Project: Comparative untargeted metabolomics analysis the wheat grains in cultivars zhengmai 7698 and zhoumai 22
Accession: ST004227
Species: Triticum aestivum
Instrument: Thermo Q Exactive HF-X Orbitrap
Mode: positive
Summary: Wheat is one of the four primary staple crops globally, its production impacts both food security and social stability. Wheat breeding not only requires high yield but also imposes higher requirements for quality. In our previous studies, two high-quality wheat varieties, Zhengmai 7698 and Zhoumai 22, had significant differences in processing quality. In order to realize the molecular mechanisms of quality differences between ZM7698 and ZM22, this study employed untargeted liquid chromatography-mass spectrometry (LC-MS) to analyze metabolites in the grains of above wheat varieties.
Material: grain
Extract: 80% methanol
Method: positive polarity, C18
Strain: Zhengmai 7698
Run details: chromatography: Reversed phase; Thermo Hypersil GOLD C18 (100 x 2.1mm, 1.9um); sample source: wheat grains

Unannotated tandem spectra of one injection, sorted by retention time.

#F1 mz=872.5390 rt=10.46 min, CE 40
86.0969, 5; 146.9818, 8; 188.0445, 10; 189.0509, 5; 214.0428, 6; 214.0690, 11; 447.2869, 97; 448.2905, 100; 745.4702, 4; 804.5532, 12

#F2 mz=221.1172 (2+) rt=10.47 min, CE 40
58.0658, 28; 90.9771, 100; 96.0810, 6; 137.0596, 5; 138.0912, 8; 157.1013, 6; 167.0704, 10; 175.1120, 9; 179.0706, 5; 203.1067, 22

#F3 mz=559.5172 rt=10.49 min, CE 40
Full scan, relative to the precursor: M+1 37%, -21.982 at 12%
217.0723, 2; 559.5172, 100

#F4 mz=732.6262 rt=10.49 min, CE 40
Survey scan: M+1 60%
60.0815, 4; 71.0737, 3; 86.0970, 22; 125.0001, 17; 184.0735, 100; 300.9466, 3; 306.2765, 35; 307.2803, 2; 449.3393, 26; 450.3427, 3

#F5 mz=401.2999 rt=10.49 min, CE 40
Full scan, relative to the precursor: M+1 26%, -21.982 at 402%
56.9655, 1; 84.9602, 12; 300.9732, 5; 323.2448, 2; 340.2528, 2; 341.2558, 15; 359.2657, 1; 369.2505, 21; 387.2592, 2; 401.3002, 100

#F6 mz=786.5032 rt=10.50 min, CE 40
60.0815, 4; 71.0736, 2; 86.0969, 21; 98.9846, 2; 104.1075, 2; 124.9377, 2; 124.9999, 16; 167.9795, 2; 184.0733, 100

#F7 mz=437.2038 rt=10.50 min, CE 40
90.9771, 14; 124.9376, 6; 158.9644, 1; 300.9472, 1; 301.2114, 34; 302.2148, 3; 307.2819, 1; 369.1988, 6; 405.2766, 3; 437.2010, 100

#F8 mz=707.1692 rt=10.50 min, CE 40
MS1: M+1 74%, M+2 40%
86.0966, 2; 124.9999, 3; 184.0737, 16; 219.2083, 2; 300.9425, 3; 300.9827, 4; 336.0018, 2; 515.7215, 2; 537.2756, 2; 707.1686, 100

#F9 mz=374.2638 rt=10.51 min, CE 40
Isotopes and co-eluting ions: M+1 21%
73.0476, 2; 81.0704, 2; 90.9770, 100; 91.0577, 2; 123.0440, 4; 216.0772, 7; 300.9672, 2; 306.2769, 11; 333.2473, 5; 360.0274, 2

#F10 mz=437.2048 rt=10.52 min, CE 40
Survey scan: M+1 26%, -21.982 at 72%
90.9771, 7; 124.9377, 6; 180.9639, 1; 300.9696, 1; 301.2115, 17; 302.2138, 1; 307.2802, 2; 369.1983, 3; 405.2764, 3; 437.2014, 100

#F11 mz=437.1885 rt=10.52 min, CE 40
90.9771, 42; 124.9376, 35; 180.9642, 5; 214.2177, 16; 300.9641, 5; 301.2114, 100; 302.2145, 5; 307.2804, 14; 369.1986, 20; 405.2762, 22

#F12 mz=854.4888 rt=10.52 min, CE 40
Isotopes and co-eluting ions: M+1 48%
124.9379, 33; 167.9796, 40; 176.9928, 11; 214.0590, 98; 300.9655, 25; 439.2193, 11; 461.2038, 13; 463.2196, 10; 786.5025, 100; 787.4985, 15

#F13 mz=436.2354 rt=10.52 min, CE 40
90.9770, 25; 124.9376, 32; 152.9470, 7; 170.9580, 5; 214.2559, 6; 301.2112, 78; 306.2766, 100; 307.2804, 10; 369.1995, 16; 405.2747, 9

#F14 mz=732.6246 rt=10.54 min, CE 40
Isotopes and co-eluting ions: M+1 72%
60.0814, 4; 71.0732, 2; 86.0969, 21; 98.9840, 2; 124.9999, 18; 184.0734, 100; 185.0772, 3; 300.9451, 2; 306.2766, 10; 449.3377, 7

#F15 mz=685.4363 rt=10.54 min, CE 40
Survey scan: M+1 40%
81.0825, 1; 300.9587, 6; 309.0732, 1; 546.0889, 1; 685.4378, 100

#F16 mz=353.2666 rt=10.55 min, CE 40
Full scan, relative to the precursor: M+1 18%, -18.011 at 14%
56.9656, 12; 71.9524, 3; 80.9483, 4; 90.9772, 4; 215.2311, 4; 321.2101, 33; 322.2471, 5; 339.2206, 53; 340.2549, 33; 353.2671, 100

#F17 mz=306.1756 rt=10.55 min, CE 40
198.8429, 14; 207.9072, 16; 215.9462, 33; 215.9798, 100; 216.0090, 19; 254.9794, 14; 287.2800, 17; 300.9481, 33; 301.9413, 18

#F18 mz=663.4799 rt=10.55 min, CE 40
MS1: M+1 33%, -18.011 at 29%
57.0706, 4; 300.9716, 2; 327.0776, 3; 351.2149, 4; 383.1407, 3; 439.2034, 4; 495.2625, 4; 551.3291, 3; 607.3889, 3; 663.4773, 100

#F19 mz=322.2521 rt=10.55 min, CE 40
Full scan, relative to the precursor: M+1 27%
56.9655, 63; 71.9524, 13; 146.0701, 29; 170.0509, 8; 290.3033, 100; 300.9349, 16; 300.9757, 48

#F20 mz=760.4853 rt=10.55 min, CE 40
60.0815, 4; 71.0735, 2; 86.0969, 21; 98.9846, 2; 104.1073, 2; 124.9376, 8; 124.9999, 17; 184.0732, 100; 185.0768, 3; 437.2036, 18

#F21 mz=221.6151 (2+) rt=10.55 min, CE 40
58.0659, 40; 90.9771, 100; 96.0813, 8; 138.0913, 10; 148.0763, 3; 160.0764, 3; 162.1278, 5; 167.0711, 2; 203.1068, 4; 218.0611, 3

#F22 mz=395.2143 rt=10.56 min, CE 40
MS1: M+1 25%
81.0704, 1; 90.9772, 10; 95.0861, 1; 105.0700, 1; 145.1016, 1; 215.9654, 2; 215.9859, 2; 216.0075, 1; 327.2270, 100; 328.2304, 11

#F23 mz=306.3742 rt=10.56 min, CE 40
300.9730, 100

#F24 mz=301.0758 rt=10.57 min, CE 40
107.0857, 2; 135.1171, 6; 171.0050, 7; 189.0163, 7; 216.0339, 2; 216.0718, 5; 245.0781, 6; 284.9922, 2; 301.0781, 100

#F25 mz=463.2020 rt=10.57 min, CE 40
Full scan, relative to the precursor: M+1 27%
90.9736, 12; 90.9809, 10; 158.9690, 2; 191.0368, 1; 214.1534, 4; 327.2269, 100; 328.2304, 8; 395.2145, 13; 435.2871, 1; 463.2002, 3

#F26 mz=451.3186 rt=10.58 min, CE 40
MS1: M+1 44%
90.9771, 1; 191.0674, 2; 300.9548, 2; 315.2270, 1; 451.3175, 100

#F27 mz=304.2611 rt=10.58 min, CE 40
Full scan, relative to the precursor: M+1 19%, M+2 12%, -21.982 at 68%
90.9770, 3; 215.2139, 2; 215.2388, 6; 274.7335, 1; 286.3035, 1; 300.9695, 2; 304.2609, 100

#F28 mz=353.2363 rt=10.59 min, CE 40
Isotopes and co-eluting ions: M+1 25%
56.9647, 15; 56.9682, 2; 71.9516, 3; 72.9594, 2; 110.9756, 3; 128.9859, 2; 321.2101, 66; 322.2132, 5; 339.2206, 100; 340.2220, 8

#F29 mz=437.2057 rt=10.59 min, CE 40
64.9781, 3; 90.9770, 2; 124.9377, 6; 180.9641, 1; 300.9470, 1; 301.2109, 4; 307.2796, 1; 369.1967, 1; 405.2762, 2; 437.2004, 100

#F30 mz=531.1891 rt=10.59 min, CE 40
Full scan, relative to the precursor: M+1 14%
58.0658, 4; 67.0549, 4; 90.9771, 36; 158.9646, 8; 226.9512, 5; 300.9533, 12; 327.2271, 100; 328.2289, 5; 395.2144, 34; 463.2018, 42

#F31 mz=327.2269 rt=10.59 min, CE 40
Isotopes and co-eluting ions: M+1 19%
214.7634, 1; 300.9525, 1; 327.2268, 100

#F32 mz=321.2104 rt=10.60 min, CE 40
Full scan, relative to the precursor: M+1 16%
56.9633, 12; 56.9669, 30; 71.9499, 3; 71.9551, 4; 97.9646, 2; 110.9724, 8; 110.9821, 3; 128.9826, 5; 214.7704, 9; 321.2097, 100

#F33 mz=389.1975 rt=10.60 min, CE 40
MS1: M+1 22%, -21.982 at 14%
73.0472, 3; 166.1967, 2; 196.9145, 2; 287.0062, 3; 300.9408, 5; 300.9844, 6; 325.2036, 2; 343.2118, 3; 357.0684, 6; 389.1978, 100

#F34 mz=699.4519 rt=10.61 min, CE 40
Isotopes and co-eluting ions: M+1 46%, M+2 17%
90.9772, 4; 215.8900, 1; 215.9150, 4; 300.9644, 1; 327.2267, 100; 328.2301, 7; 395.2147, 7; 631.4644, 19; 632.4688, 3

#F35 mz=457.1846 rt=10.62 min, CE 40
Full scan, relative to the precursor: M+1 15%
90.9771, 100; 154.9425, 3; 300.9378, 2; 300.9799, 3; 327.2271, 48; 328.2316, 3; 337.2753, 2; 389.1980, 22; 390.2004, 2; 457.1821, 53

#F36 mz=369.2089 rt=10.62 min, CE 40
301.2105, 14; 323.2432, 57; 333.1503, 15; 335.1670, 38; 337.1826, 98; 338.1846, 12; 341.2542, 100; 342.2556, 12; 355.1928, 75; 359.2648, 16

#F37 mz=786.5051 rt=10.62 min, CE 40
60.0815, 3; 71.0737, 2; 86.0969, 20; 98.9846, 2; 104.1075, 1; 124.9380, 1; 125.0000, 18; 167.9799, 1; 184.0733, 100; 300.9611, 1

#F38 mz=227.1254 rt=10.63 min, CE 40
90.9770, 100; 158.9641, 19; 214.1364, 3; 227.1223, 5

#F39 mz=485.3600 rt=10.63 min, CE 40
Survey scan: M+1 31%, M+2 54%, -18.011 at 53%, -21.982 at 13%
53.9270, 2; 53.9300, 2; 64.9780, 2; 90.9767, 1; 214.0463, 10; 214.0726, 6; 219.0639, 1; 300.9724, 5; 453.3346, 1; 485.3608, 100

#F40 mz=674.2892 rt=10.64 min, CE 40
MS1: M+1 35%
64.9782, 6; 121.0402, 5; 184.0738, 11; 208.9639, 6; 215.8797, 30; 215.9069, 34; 300.9464, 6; 300.9797, 12; 551.4247, 7; 674.2929, 100

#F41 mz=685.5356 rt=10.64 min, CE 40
90.9771, 3; 147.1557, 2; 300.9695, 15; 327.2274, 100; 328.2302, 3; 338.7408, 2; 381.2952, 4; 561.4490, 2

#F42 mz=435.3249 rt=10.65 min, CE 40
214.2493, 31; 214.2852, 100; 300.9715, 25

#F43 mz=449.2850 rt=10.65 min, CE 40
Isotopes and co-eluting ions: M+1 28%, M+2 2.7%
90.9771, 62; 97.0261, 2; 189.0538, 3; 214.1875, 14; 214.2085, 1; 300.9745, 3; 381.2975, 100; 382.3004, 9; 403.2787, 3

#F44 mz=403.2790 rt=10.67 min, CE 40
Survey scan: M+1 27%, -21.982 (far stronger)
62.9836, 1; 97.0278, 1; 104.9944, 8; 137.0185, 48; 329.2426, 100; 330.2455, 6; 357.2087, 5; 361.2772, 2; 375.2199, 1; 403.2770, 56

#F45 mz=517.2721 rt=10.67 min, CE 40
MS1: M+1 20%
88.9980, 9; 90.9771, 84; 104.1074, 13; 158.9641, 38; 214.8583, 8; 214.8783, 8; 262.2521, 7; 381.2974, 100; 415.2286, 23; 459.2484, 7

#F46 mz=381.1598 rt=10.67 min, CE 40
214.3579, 100; 214.3845, 86; 300.9626, 53

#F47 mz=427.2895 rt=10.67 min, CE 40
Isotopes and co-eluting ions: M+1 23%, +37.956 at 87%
97.0651, 4; 103.0243, 4; 109.0650, 4; 131.0187, 4; 133.0345, 35; 151.0451, 5; 161.0293, 100; 162.0305, 9; 179.0402, 4; 427.2913, 44

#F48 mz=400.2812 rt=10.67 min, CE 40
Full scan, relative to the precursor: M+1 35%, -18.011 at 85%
64.9782, 2; 81.0705, 2; 90.9771, 100; 128.9534, 3; 300.9595, 10; 332.2924, 59; 333.2952, 4; 340.2533, 3; 362.2813, 2; 368.2484, 3

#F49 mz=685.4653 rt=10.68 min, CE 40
84.9438, 3; 300.9644, 10; 327.2271, 100; 328.2263, 3; 381.2950, 4

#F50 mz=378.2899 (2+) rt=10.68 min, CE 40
57.0707, 14; 71.0862, 10; 112.0284, 19; 131.0016, 17; 149.0122, 13; 223.0491, 10; 245.1589, 12; 323.2257, 10; 341.2362, 26; 378.2888, 100

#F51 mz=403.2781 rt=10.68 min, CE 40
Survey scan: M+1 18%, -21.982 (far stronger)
62.9837, 2; 90.9787, 2; 104.9942, 9; 137.0185, 46; 300.9636, 2; 329.2426, 100; 330.2455, 5; 357.2078, 3; 361.2799, 2; 403.2775, 53

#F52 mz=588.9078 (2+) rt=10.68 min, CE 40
86.0970, 41; 95.0860, 14; 317.1789, 100; 318.1827, 14; 319.1946, 65; 335.1896, 17; 337.2049, 54; 409.7537, 40; 500.3135, 60; 502.3294, 61

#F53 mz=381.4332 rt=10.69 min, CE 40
214.8535, 100; 300.9509, 54

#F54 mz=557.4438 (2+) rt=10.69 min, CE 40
112.0283, 17; 131.0015, 12; 149.0121, 9; 223.0489, 9; 245.1585, 9; 323.2253, 9; 341.2361, 22; 378.2886, 100; 378.7910, 31; 539.5221, 11

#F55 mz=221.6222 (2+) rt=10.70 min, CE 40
58.0658, 67; 67.0547, 6; 81.0703, 10; 90.9771, 100; 95.0858, 11; 96.0811, 13; 109.1010, 5; 138.0912, 17; 213.5953, 7; 213.6215, 19

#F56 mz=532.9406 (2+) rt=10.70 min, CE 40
112.0284, 17; 131.0016, 12; 149.0122, 9; 223.0490, 9; 323.2256, 9; 341.2362, 23; 378.2888, 100; 378.7908, 33; 459.1998, 9; 465.2500, 16

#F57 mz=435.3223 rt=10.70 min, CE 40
90.9773, 39; 180.1026, 37; 214.2544, 100; 300.9486, 35; 409.0651, 35

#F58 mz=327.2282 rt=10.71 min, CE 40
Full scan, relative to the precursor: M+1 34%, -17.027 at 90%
57.0705, 1; 60.9584, 1; 71.0860, 1; 89.0599, 1; 300.9424, 1; 300.9864, 1; 310.3109, 2; 313.2049, 2; 327.2268, 100

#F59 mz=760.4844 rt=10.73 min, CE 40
60.0816, 4; 86.0969, 21; 98.9846, 2; 124.9377, 17; 125.0000, 17; 142.9482, 4; 184.0733, 100; 185.0770, 3; 437.2039, 40; 760.4774, 26

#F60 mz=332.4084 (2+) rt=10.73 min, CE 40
62.4676, 42; 300.9506, 100

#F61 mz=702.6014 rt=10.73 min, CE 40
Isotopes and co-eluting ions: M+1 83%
90.9771, 61; 158.9643, 43; 184.0735, 100; 226.9515, 61; 300.9687, 26; 362.9263, 28; 366.2669, 57; 393.2981, 72; 394.2618, 52; 702.5972, 28

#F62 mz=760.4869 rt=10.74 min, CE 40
60.0815, 3; 86.0969, 21; 124.9376, 18; 124.9999, 18; 142.9480, 4; 184.0732, 100; 185.0770, 3; 437.2037, 45; 438.2070, 3; 760.4777, 27

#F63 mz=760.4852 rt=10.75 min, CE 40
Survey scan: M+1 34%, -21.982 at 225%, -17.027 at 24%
60.0816, 4; 86.0970, 21; 124.9377, 20; 125.0000, 17; 142.9482, 5; 184.0734, 100; 185.0771, 3; 430.2081, 2; 437.2040, 51; 760.4790, 30

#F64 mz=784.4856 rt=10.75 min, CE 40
60.0815, 4; 71.0735, 2; 86.0969, 21; 98.9846, 2; 124.9376, 10; 124.9999, 18; 142.9481, 3; 184.0733, 100; 185.0770, 5; 186.0777, 2

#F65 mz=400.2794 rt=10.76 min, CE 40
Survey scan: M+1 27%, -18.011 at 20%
90.9771, 100; 300.9653, 4; 332.2925, 55; 332.3301, 1; 333.2958, 5

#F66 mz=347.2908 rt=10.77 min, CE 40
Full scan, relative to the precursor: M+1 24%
56.9654, 1; 80.9485, 1; 109.9915, 1; 123.0442, 1; 170.0212, 1; 185.0452, 1; 216.0745, 5; 300.9535, 1; 300.9869, 1; 347.2923, 100

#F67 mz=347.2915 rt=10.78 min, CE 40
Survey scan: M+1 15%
56.9657, 1; 64.9780, 1; 80.9486, 1; 90.9772, 1; 109.9918, 1; 123.0443, 1; 170.0224, 1; 185.0460, 1; 300.9723, 3; 347.2925, 100

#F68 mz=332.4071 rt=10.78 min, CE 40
84.8887, 10; 98.1166, 11; 216.0557, 100; 265.2231, 11; 300.9707, 31

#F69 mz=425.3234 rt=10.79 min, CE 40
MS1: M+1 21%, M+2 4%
81.0703, 1; 90.9771, 3; 167.0704, 1; 220.9344, 2; 288.9219, 3; 300.9489, 1; 366.2665, 1; 393.2937, 1; 394.2611, 1; 425.3231, 100

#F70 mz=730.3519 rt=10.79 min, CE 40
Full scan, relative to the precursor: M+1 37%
86.0971, 22; 125.0004, 15; 184.0729, 100; 300.9649, 32; 301.0178, 7; 332.2911, 18; 597.5974, 9; 639.4449, 9; 730.3509, 97

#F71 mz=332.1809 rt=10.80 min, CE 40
260.2426, 15; 300.9518, 100; 313.1888, 16

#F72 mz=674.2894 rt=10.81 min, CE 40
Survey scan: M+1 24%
80.9481, 7; 120.1557, 6; 177.9568, 7; 184.0735, 15; 242.9758, 7; 300.9642, 61; 323.6596, 7; 327.6577, 7; 674.2928, 100

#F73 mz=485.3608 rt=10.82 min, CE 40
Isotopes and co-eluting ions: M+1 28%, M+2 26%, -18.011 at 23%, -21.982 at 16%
53.9266, 2; 53.9300, 2; 300.9619, 3; 329.7842, 1; 485.3599, 100

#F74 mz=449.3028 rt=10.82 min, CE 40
90.9771, 33; 214.1513, 6; 215.8866, 3; 215.9076, 3; 337.2116, 2; 381.2973, 56; 382.3007, 5; 403.2764, 2; 405.3085, 3; 449.2968, 100

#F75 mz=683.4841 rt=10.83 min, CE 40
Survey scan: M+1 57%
90.9770, 9; 187.0370, 9; 300.9412, 27; 300.9841, 35; 383.8611, 11; 615.4954, 100; 615.7192, 8; 616.4998, 14; 669.6363, 8

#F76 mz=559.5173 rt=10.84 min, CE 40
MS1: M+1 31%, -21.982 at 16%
300.9718, 1; 559.5167, 100

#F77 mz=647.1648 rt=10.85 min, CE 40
71.9259, 100; 71.9311, 80; 217.8967, 51; 217.9212, 34; 300.9674, 33

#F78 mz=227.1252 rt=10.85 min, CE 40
90.9770, 100; 158.9642, 20; 227.1214, 4

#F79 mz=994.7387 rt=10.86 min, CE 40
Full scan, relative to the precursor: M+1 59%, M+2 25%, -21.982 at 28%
114.9690, 8; 195.8804, 7; 300.9404, 30; 300.9852, 45; 358.6589, 8; 425.8611, 9; 496.0346, 8; 685.4339, 100; 713.7874, 17; 713.9308, 11

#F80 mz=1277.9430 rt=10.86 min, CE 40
203.0403, 2; 300.9519, 5; 300.9873, 2; 323.2323, 2; 566.6747, 2; 615.4957, 25; 616.4906, 2; 677.1011, 2; 685.4351, 100; 686.4326, 11

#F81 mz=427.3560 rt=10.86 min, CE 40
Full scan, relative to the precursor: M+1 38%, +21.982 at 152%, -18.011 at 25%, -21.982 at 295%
69.0704, 14; 81.0704, 20; 95.0860, 18; 97.0653, 90; 107.0861, 14; 109.0651, 100; 109.1016, 17; 161.0298, 23; 215.8099, 12; 409.3466, 16

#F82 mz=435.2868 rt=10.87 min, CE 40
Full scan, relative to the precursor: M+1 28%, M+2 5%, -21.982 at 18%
214.2628, 1; 300.9571, 2; 435.2852, 100

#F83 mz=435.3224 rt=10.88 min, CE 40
300.9441, 100

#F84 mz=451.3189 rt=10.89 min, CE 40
90.9772, 8; 215.2155, 5; 215.2413, 2; 300.9509, 1; 315.2273, 20; 316.2262, 2; 383.2144, 4; 419.3284, 32; 437.3315, 2; 451.3125, 100

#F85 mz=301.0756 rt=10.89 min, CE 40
95.0857, 2; 189.0165, 3; 245.0788, 6; 301.0778, 100

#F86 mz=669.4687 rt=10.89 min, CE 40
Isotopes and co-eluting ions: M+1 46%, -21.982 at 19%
55.0549, 2; 67.0551, 2; 81.0698, 1; 225.0345, 3; 282.9147, 2; 300.9491, 4; 317.2706, 2; 339.1534, 2; 467.0999, 2; 669.4640, 100

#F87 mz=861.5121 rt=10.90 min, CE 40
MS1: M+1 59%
145.0280, 3; 177.0545, 6; 214.0375, 13; 214.0637, 11; 251.0905, 2; 273.0734, 2; 300.9542, 6; 347.9647, 2; 667.4439, 2; 861.5052, 100

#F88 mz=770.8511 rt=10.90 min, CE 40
60.0815, 5; 86.0969, 21; 90.9769, 3; 124.9998, 16; 184.0734, 100; 185.0766, 3; 214.2631, 9; 226.9511, 3; 300.9655, 3; 433.2319, 2

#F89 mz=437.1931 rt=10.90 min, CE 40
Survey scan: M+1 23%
90.9771, 3; 214.1930, 1; 214.2253, 1; 214.2659, 4; 300.9711, 1; 301.2113, 9; 303.1199, 1; 369.1964, 2; 430.4269, 1; 437.1918, 100

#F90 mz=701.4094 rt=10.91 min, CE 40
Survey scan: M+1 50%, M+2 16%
54.0173, 2; 77.9312, 3; 77.9359, 3; 184.0744, 3; 300.9608, 13; 455.2058, 2; 645.3641, 3; 701.4043, 100

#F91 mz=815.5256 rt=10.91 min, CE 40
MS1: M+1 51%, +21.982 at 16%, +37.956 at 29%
60.0816, 5; 81.0705, 5; 86.0969, 25; 125.0000, 21; 184.0735, 100; 185.0772, 13; 300.9487, 6; 300.9904, 4; 535.2867, 5; 815.5297, 67

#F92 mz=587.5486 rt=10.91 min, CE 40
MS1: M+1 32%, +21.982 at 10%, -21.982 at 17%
57.0706, 1; 90.9768, 1; 250.0643, 1; 282.2789, 1; 300.9444, 1; 300.9890, 1; 419.2549, 1; 475.3179, 1; 531.3772, 2; 587.5490, 100

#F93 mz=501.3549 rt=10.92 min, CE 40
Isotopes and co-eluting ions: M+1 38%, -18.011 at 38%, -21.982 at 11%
90.9772, 19; 158.9641, 4; 226.9516, 8; 228.9554, 6; 300.9438, 8; 300.9875, 6; 357.2757, 5; 375.2870, 100; 375.3436, 3; 376.2903, 6

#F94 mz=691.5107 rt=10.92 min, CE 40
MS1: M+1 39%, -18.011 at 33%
66.9752, 1; 69.0704, 1; 106.0614, 1; 167.1958, 1; 300.9699, 10; 342.3051, 1; 353.2314, 3; 509.3842, 1; 691.5110, 100

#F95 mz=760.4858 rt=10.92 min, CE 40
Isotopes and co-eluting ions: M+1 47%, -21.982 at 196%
60.0816, 3; 86.0970, 20; 124.9377, 25; 125.0000, 17; 142.9481, 6; 184.0735, 100; 185.0771, 3; 437.2041, 65; 438.2074, 3; 760.4784, 39

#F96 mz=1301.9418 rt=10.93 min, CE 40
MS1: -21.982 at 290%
300.9262, 5; 300.9722, 22; 465.8745, 3; 597.9800, 3; 639.4950, 44; 640.4998, 4; 685.3000, 3; 685.4349, 100; 686.4376, 11; 714.0765, 5

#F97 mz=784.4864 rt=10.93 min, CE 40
86.0969, 21; 124.9376, 25; 125.0000, 18; 142.9481, 6; 167.9798, 13; 176.9925, 4; 184.0734, 100; 185.0769, 5; 461.2038, 8; 784.4805, 33

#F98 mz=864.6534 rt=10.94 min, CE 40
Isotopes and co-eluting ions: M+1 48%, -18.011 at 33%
86.0971, 2; 92.0287, 1; 96.0682, 2; 96.0753, 2; 184.0743, 4; 192.8034, 1; 300.9336, 2; 300.9893, 3; 500.3203, 4; 864.6551, 100

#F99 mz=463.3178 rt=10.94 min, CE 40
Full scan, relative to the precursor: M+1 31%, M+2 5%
51.4778, 2; 51.4809, 2; 139.0749, 1; 300.9616, 2; 463.3176, 100

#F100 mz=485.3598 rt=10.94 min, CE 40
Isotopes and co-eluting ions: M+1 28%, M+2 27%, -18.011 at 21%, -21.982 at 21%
53.9267, 2; 53.9301, 2; 300.9584, 3; 485.3600, 100
